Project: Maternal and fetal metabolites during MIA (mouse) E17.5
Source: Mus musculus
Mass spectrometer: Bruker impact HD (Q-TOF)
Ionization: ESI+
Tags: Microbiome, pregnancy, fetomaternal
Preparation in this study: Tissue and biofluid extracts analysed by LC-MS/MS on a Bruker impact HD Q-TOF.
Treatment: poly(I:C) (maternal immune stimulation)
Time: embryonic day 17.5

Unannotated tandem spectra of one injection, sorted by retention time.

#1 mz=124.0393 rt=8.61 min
strong (>30%): 124.0399 124.0875
medium (5-30%): 123.0551 124.0611

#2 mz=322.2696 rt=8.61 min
strong (>30%): 322.2681
medium (5-30%): 122.1079 167.0884 191.0357 215.1658 220.1194 245.2268 258.1571 261.7733 270.1759 280.0268 285.0083 301.8703 306.1407

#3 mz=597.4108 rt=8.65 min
strong (>30%): 595.4572 597.4129
medium (5-30%): 99.0421 311.2262
weak (<5%): 140.0696 193.0615 207.1818 255.9718 293.2601 322.1059 419.2124 481.2092 551.2764 576.3320

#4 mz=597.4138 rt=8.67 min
strong (>30%): 99.0422 595.4557 597.4116
medium (5-30%): 311.2187 551.2632 553.2752 559.2643 565.3740 576.4135 594.3551 594.4492 595.2300 595.3803
weak (<5%): 595.2704

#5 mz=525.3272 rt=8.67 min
strong (>30%): 145.0861
medium (5-30%): 281.0794 363.7029 445.3780 465.3357 466.0570 466.5690 478.2758 481.2800 483.3457 491.8771 507.3057 508.3227 522.3239

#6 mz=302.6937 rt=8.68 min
strong (>30%): 291.1847 291.6881
medium (5-30%): 161.0499 172.1022 175.1461 241.1488 250.1619 259.1639 280.1760 292.1889 300.1891 301.1472 302.6931
weak (<5%): 190.1192

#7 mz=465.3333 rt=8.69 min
strong (>30%): 254.2450 463.3553 465.3400
medium (5-30%): 154.9389 159.0785 175.1425 217.1646 238.1670 255.2467 378.2794 425.3380 433.2609 462.3136 463.2980

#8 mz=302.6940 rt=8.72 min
strong (>30%): 291.1859 291.6890
medium (5-30%): 97.9913 241.1523 259.1656 269.2506 271.1711 280.1750 282.1889 288.6802 292.1668 292.1880 293.1790 300.1936

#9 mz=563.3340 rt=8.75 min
strong (>30%): 145.0860
medium (5-30%): 155.0095 225.0538 247.2450 248.2448 281.0399 281.0825 299.0883 428.1757 443.1966 486.2158 561.2439

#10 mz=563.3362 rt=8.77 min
strong (>30%): 145.0856
medium (5-30%): 146.0851 155.0139 225.0506 247.2403 270.2794 281.0777 299.0876 443.2050 444.2075 561.2523

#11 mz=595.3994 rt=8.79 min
strong (>30%): 595.3986
medium (5-30%): 88.0069 97.0263 115.0393 128.0661 136.9342 210.9714 296.1687 322.6638 353.2131 415.2671 496.3433 593.3235 593.3969

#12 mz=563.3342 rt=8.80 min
strong (>30%): 145.0860
medium (5-30%): 146.0883 155.0123 225.0493 247.2381 281.0793 299.0890
weak (<5%): 248.2513

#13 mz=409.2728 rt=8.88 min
strong (>30%): 169.0261
medium (5-30%): 111.1167 112.9986 138.0547 155.0095 170.0312 174.9550 225.1198 253.0772 297.2762 343.1786 349.3115 367.2147 409.2687

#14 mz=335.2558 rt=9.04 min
strong (>30%): 335.2534
medium (5-30%): 101.0121 110.1062 153.0237 163.0818 183.9762 185.0525 195.0695 223.9676 227.0418 275.1024 275.9122 303.1894 313.2101

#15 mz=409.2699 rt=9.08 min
strong (>30%): 112.9967 169.0250
medium (5-30%): 83.0876 109.0946 151.0749 183.1084 198.1219 297.2765 312.2357 315.1895 375.1433 383.3374 407.2191 409.2660

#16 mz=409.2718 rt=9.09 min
strong (>30%): 169.0256
medium (5-30%): 75.0492 107.0860 113.0006 143.0404 151.0796 161.1369 221.2270 240.1661 242.2861 305.1776 335.1913 363.1156 409.2749

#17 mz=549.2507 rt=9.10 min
strong (>30%): 549.2491
medium (5-30%): 131.0678 219.1734 267.0624 270.2733 420.2321 421.2341 433.2066 449.2271 461.1989 521.2529 522.2559 533.3274
weak (<5%): 405.2093

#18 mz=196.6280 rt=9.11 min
strong (>30%): 185.1193
medium (5-30%): 151.1089 157.1114 175.1254 179.1269

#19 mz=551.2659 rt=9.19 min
strong (>30%): 548.4664 551.2676
medium (5-30%): 131.0695 219.1742 270.2766 421.2016 423.2589 435.2167 463.2106 495.2721 523.2703 524.2745 549.2513 549.4713

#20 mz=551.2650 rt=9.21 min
strong (>30%): 551.2669
medium (5-30%): 131.0704 219.1753 270.2790 435.2112 463.2052 523.2702 548.4224 548.4724 549.4694
weak (<5%): 271.2833 524.2745 531.3026 549.2505

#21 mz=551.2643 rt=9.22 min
strong (>30%): 551.2653
medium (5-30%): 131.0715 219.1723 270.2784 421.2106 435.2159 449.2311 523.2695 524.2756 531.2957 548.4641 549.4753
weak (<5%): 267.0547 495.2756

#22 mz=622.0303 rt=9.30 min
strong (>30%): 622.0259
medium (5-30%): 147.1176 184.0659 197.0329 245.9345 254.9307 256.9762 331.9556 367.1906 540.0057 578.1679 611.2065 619.3736 619.4753

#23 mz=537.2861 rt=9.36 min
strong (>30%): 537.2858
medium (5-30%): 145.0871 407.2263 421.2410 422.2424 437.2695 509.2936 510.2961 521.3162
weak (<5%): 146.0913 155.0060 435.2278 493.2224 522.2637

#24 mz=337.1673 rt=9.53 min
strong (>30%): 174.9892 189.0048 337.1653
medium (5-30%): 131.0003 140.9848 179.0350 185.0124 191.0009 199.0304 203.0139 205.0175 225.0384 335.1491 335.2505

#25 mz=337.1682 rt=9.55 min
strong (>30%): 337.1650
medium (5-30%): 132.9962 142.9984 166.9964 174.9895 185.0094 186.9962 189.0010 199.0009 225.0414 239.0551 255.0530 319.1950 335.2455

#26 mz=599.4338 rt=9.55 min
strong (>30%): 337.2051
medium (5-30%): 319.1947 338.2071 355.2143 599.4373

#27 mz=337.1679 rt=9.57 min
strong (>30%): 337.1663
medium (5-30%): 131.0017 140.9826 143.0016 155.0000 157.0224 170.9978 174.9950 183.0334 185.0129 189.0041 191.0026 227.0343 319.1899

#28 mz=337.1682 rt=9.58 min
strong (>30%): 337.1674
medium (5-30%): 140.9844 165.0024 172.9823 174.9922 185.0065 189.0061 195.0709 203.0197 215.0201 225.0417 239.0643 251.2514 319.1948

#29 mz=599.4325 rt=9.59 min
strong (>30%): 337.2052
medium (5-30%): 319.1938 338.2094 355.2151 599.4387
weak (<5%): 320.2046

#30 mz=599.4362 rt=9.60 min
strong (>30%): 337.2056
medium (5-30%): 319.1950 338.2057 339.2083 355.2176 356.2219 599.4391

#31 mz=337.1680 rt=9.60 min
strong (>30%): 337.1659
medium (5-30%): 81.0746 131.0065 143.0009 167.0055 177.9281 185.0122 189.0085 199.0013 199.0311 213.0108 223.0685 319.1973 335.1602

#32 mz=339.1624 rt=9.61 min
strong (>30%): 337.1651 337.2034 337.2706
medium (5-30%): 142.9987 155.0023 156.9870 186.9820 189.0063 203.0196 225.0084 267.0790 319.2077 337.1000
weak (<5%): 255.0833

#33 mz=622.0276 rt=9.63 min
strong (>30%): 622.0291
medium (5-30%): 200.1352 230.9353 237.1135 305.1854 331.9534 337.2599 343.1951 476.0020 601.4653 618.4715 619.3878 619.4744 620.3688

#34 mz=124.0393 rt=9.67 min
strong (>30%): 124.0388 124.0882
medium (5-30%): 123.0987

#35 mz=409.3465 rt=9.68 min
strong (>30%): 409.3510
medium (5-30%): 109.1032 123.1225 133.1024 159.1209 203.1471 203.1744 205.1940 219.1780 227.1787 245.1891 259.2146 327.2672 407.3085

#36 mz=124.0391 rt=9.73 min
strong (>30%): 124.0400
medium (5-30%): 84.9620

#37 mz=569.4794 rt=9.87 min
strong (>30%): 97.1030 235.2066 253.2182 271.2269 281.2472 299.2572
medium (5-30%): 111.1215 135.1182 139.1097 217.1920 254.2184 263.2400 298.3133 569.4752

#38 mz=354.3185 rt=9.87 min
strong (>30%): 331.3038
medium (5-30%): 75.0268 77.0054 111.1192 136.0780 184.0739 226.9531 264.2748 268.8560 311.2232 313.2992 339.8085 349.3100 354.3200

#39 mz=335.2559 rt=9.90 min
strong (>30%): 335.2548
medium (5-30%): 75.0463 170.1244 194.1194 215.1616
weak (<5%): 93.0554 134.0626 135.1213 249.1068 254.0812 256.8509 314.1809 328.1547 331.2205

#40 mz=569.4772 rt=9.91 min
strong (>30%): 235.2059 253.2141 271.2271 281.2485 298.3083 299.2577
medium (5-30%): 111.1193 113.0937 133.1059 135.1133 169.0867 217.1900 245.2310 567.3738

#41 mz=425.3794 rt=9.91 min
strong (>30%): 425.3811
medium (5-30%): 109.0996 145.1035 147.1186 189.1619 203.1714 213.8519 217.1976 219.1737 245.2258 287.2365 315.2715 331.1813 409.3372

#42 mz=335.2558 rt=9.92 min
strong (>30%): 335.2578
medium (5-30%): 81.0320 91.0388 149.1262 165.0084 176.1542 182.1221 183.0470 185.1353 197.0964 201.1595 221.1367 251.1917 333.2734

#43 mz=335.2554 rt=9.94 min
strong (>30%): 335.2559
medium (5-30%): 333.2025 333.2483
weak (<5%): 139.0179 175.0251 175.1524 176.1244 196.1431 199.0960 204.1419 247.0556 296.2015 301.1950 303.7001

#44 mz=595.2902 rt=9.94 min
strong (>30%): 593.2750 595.2920
medium (5-30%): 446.2094 448.2101 460.2282 461.2322 476.3473 477.2248 505.2265 533.2581 535.2675 592.4588 593.1639 593.3930

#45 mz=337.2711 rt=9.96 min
strong (>30%): 335.2537 337.2668
medium (5-30%): 140.0723 141.0870 195.1387 300.9097 303.3154 319.2011 319.3342 331.2205 334.1641 335.2222 335.3124
weak (<5%): 175.1133

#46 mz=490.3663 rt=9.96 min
strong (>30%): 449.3402 450.3412 467.3508 468.3512
medium (5-30%): 81.0662 116.9853 254.2445 282.2751 334.2601 407.3391 411.1927 421.1733 449.2702 485.3619

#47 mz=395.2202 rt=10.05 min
strong (>30%): 174.9904 189.0067 349.1856 367.1976 372.2060
medium (5-30%): 116.9734 177.0086 191.0213 219.0565 331.1532 331.1822 351.1771 354.1965 374.2065

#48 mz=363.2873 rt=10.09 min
strong (>30%): 363.2894
medium (5-30%): 170.0113 186.8827 189.0039 193.0493 200.1433 241.0352 252.1375 281.1788 282.2748 295.1239 320.9137 335.1863 361.1089

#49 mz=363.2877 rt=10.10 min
strong (>30%): 363.2839
medium (5-30%): 361.2832
weak (<5%): 80.9512 99.0903 166.0515 240.1152 269.1822 271.1321 280.2212 296.9850 319.2522 324.1855 328.1334 335.2586

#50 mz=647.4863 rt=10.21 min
strong (>30%): 337.2347 647.4909
medium (5-30%): 333.2387 337.1949 338.2317 339.2243 645.4669
weak (<5%): 363.3055 529.2792 552.5297

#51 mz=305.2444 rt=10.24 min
strong (>30%): 305.2419
medium (5-30%): 93.0581 171.0962 199.8693 216.8876 220.0229 262.8280 268.8966 271.2389 277.8711 283.1862 291.1953 303.3053
weak (<5%): 196.9866

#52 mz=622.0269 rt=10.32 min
strong (>30%): 622.0293
medium (5-30%): 183.0585 233.1719 269.9331 274.9347 334.2446 339.1603 348.7287 413.9715 540.0159 618.4786 619.3652 619.4911 620.3723

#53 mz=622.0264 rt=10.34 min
strong (>30%): 622.0327
medium (5-30%): 117.0900 263.8730 285.0568 285.9532 349.2544 388.9445 429.3373 477.9858 573.1490 599.0934 619.3622 620.3680 620.4351

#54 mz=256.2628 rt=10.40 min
strong (>30%): 256.2627
medium (5-30%): 97.1029 107.0870 192.8717 194.0250 223.8808 249.8843 251.9140
weak (<5%): 83.0858 139.9722 204.8807 216.9722

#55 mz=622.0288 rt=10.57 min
strong (>30%): 622.0269
medium (5-30%): 204.9722 212.0378 263.9420 336.2221 348.2592 497.1006 539.9993 564.2042 567.6162 605.2849 618.4009 619.3741 619.4854

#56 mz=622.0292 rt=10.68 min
strong (>30%): 622.0262
medium (5-30%): 141.0739 247.9254 252.9381 253.2148 267.2402 279.0602 319.1954 348.2484 426.0152 557.1731 602.4736 619.3599 619.4839

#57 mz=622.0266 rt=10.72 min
strong (>30%): 622.0309
medium (5-30%): 246.9210 253.2188 279.2273 348.2540 438.3413 456.0101 573.3659 596.9749 600.4600 618.4873 619.3589 619.4896 620.3605

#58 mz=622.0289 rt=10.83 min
strong (>30%): 622.0307
medium (5-30%): 125.0620 253.2179 308.9335 352.9490 357.2833 367.2441 540.0017 600.4697 601.4287 619.3655 620.3600 620.4306 620.4725

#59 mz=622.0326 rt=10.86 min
strong (>30%): 622.0317
medium (5-30%): 97.0997 125.0004 161.1315 229.9216 243.9548 252.2755 348.2540 393.9675 477.9879 540.0042 619.3637 619.4828 619.9216

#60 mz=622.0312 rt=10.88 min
strong (>30%): 622.0303
medium (5-30%): 121.0268 228.9407 245.9487 247.9514 266.2899 276.1875 285.9507 349.2647 397.3800 397.4079 398.3867 601.4745 619.3968

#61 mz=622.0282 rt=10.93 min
strong (>30%): 622.0323
medium (5-30%): 140.0676 149.1398 226.9711 245.9331 269.9446 477.9939 571.4085 573.3538 593.3819 600.4736 618.4855 619.3621 619.4280

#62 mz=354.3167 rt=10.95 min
strong (>30%): 331.3093
medium (5-30%): 79.0245 95.0100 131.0865 143.0884 176.9739 185.8786 207.1777 239.2220 267.1195 308.8691 311.2796 313.2926 333.3020

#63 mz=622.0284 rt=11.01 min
strong (>30%): 618.4726 619.4767 622.0273
medium (5-30%): 206.9712 208.9615 289.9385 351.9671 374.2405 383.2286 475.9951 498.5058 600.4747 619.3710 620.3630

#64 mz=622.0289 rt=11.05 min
strong (>30%): 618.4774 622.0272
medium (5-30%): 115.0701 320.2891 344.2619 395.9808 455.9821 475.9850 477.9882 540.0057 619.3781 619.4811 620.3646 620.4178

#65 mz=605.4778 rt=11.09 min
strong (>30%): 605.4747
medium (5-30%): 603.3990
weak (<5%): 80.9428 81.0762 83.0694 307.2210 341.2364 397.3822 525.6879 582.3743 582.4403 585.4124 602.8404 603.9048

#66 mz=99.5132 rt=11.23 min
strong (>30%): 97.0105
medium (5-30%): 74.9410 98.0017

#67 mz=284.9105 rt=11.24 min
strong (>30%): 83.0872 116.9720 217.8898 222.8717 233.9005 243.2349 261.8969 279.9045
medium (5-30%): 118.9673 139.1160 193.8741 222.0524 226.8966 276.8672

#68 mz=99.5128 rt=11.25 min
strong (>30%): 99.5118
medium (5-30%): 88.0040 93.2024 97.0073 97.5085

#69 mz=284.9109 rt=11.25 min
strong (>30%): 115.9646 116.9701 131.0028 177.1181 210.8883 228.8634 230.9049 238.8793 242.2856 261.8958 263.8891 279.9084 281.9523 283.2617

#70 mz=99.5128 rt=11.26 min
strong (>30%): 88.0049 97.0099 99.5133
medium (5-30%): 88.4823 90.5075 91.8344 92.1749 98.0072

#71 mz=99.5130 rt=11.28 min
strong (>30%): 88.0053 97.0091 99.5135

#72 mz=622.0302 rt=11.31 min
strong (>30%): 622.0309
medium (5-30%): 191.1800 247.9332 253.2191 348.2602 503.4453 515.3285 600.4849 618.4799 619.3664 619.4099 619.4752 620.3681 620.4382

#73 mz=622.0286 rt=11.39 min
strong (>30%): 622.0280
medium (5-30%): 136.1110 160.1098 253.1915 284.8077 331.9571 348.2667 402.7653 451.3745 452.3737 540.0112 618.3839 619.3690 619.4889

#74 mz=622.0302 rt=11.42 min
strong (>30%): 622.0308
medium (5-30%): 99.0814 157.1241 177.1177 233.1707 287.9487 348.2560 415.9689 540.0218 618.4897 619.3681 619.4861 620.3615 620.5018

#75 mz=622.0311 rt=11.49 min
strong (>30%): 619.3694 622.0378
medium (5-30%): 124.0097 157.1187 177.1151 201.0883 288.9368 311.9395 336.9487 539.9980 600.4485 618.4807 619.4875 620.3644

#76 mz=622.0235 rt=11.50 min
strong (>30%): 622.0284
medium (5-30%): 89.0547 177.1205 229.9218 235.1556 407.3018 477.9966 540.0105 600.4631 601.4751 618.4949 619.3539 619.4402 619.4880

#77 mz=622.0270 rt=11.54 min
strong (>30%): 622.0296
medium (5-30%): 108.0827 145.0870 255.9844 257.1653 331.9604 348.2628 355.2484 411.9459 413.9841 514.1930 590.4855 619.3572 619.4885

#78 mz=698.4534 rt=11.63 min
strong (>30%): 698.4510
medium (5-30%): 695.9720 696.4763
weak (<5%): 87.0443 186.0724 200.1268 257.1322 258.1469 307.2249 313.2782 643.4564 674.5244 675.4525 695.5323

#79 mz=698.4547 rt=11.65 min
strong (>30%): 698.4517
medium (5-30%): 87.0454 695.9725 696.4822
weak (<5%): 200.1228 229.1429 366.1443 399.2392 429.2827 457.2761 675.4279 694.8651 694.9301 696.4147

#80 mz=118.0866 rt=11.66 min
strong (>30%): 118.0869
weak (<5%): 76.9343

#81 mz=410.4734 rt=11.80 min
strong (>30%): 410.4740
medium (5-30%): 123.1019 139.0764 306.8053 351.2564 380.7812
weak (<5%): 141.0651 143.9925 161.1340 184.8906 323.2275 361.9708 385.3338

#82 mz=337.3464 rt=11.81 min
strong (>30%): 337.3477
medium (5-30%): 81.0704 83.0866 95.0834 126.0547 195.0090 238.8825 251.2445 295.0198 297.0071 311.2235 335.1503
weak (<5%): 218.8592 335.2822

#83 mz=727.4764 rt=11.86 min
strong (>30%): 727.4712
medium (5-30%): 87.0455 724.9988 725.4935
weak (<5%): 81.0323 200.1251 203.1253 229.1438 291.2261 316.2074 675.4499 704.9739 724.8594 725.8235

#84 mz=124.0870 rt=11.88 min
strong (>30%): 124.0876
medium (5-30%): 116.9726

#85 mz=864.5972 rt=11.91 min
strong (>30%): 286.0718 292.2994 534.3102 864.5963
medium (5-30%): 125.0583 254.0665 293.3032 310.3132 311.3106 313.2712 324.2059 390.2786 535.3259 536.3289

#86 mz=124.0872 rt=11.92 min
strong (>30%): 124.0877
weak (<5%): 80.0486

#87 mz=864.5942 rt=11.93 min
strong (>30%): 286.0704 292.3025 534.3166 864.5936
medium (5-30%): 243.0210 293.3040 294.3152 310.3220 390.2630 516.3081 532.3378 535.3239 733.5073 861.5566

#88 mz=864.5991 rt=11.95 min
strong (>30%): 286.0659 292.3012 534.3190 864.5967
medium (5-30%): 243.0309 268.0549 293.2992 310.3114 313.2744 350.1560 442.3062 529.7093 535.3318 860.5516

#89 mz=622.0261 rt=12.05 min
strong (>30%): 622.0259
medium (5-30%): 184.8910 209.0767 226.9724 229.1114 266.0028 393.9726 540.0075 573.3586 600.4699 603.3151 619.3668 619.4839 620.3752

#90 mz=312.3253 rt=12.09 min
strong (>30%): 83.0843 153.9551 166.1592 210.1148 227.9793 249.9654 255.1634 270.2768 278.1000 282.1647 288.8575 292.2680 310.1851 310.3073

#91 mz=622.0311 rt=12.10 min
strong (>30%): 622.0309
medium (5-30%): 108.0882 137.1051 141.0852 157.1245 267.0660 348.9541 366.2863 476.0084 540.0138 573.3668 618.4035 619.3801 620.3768
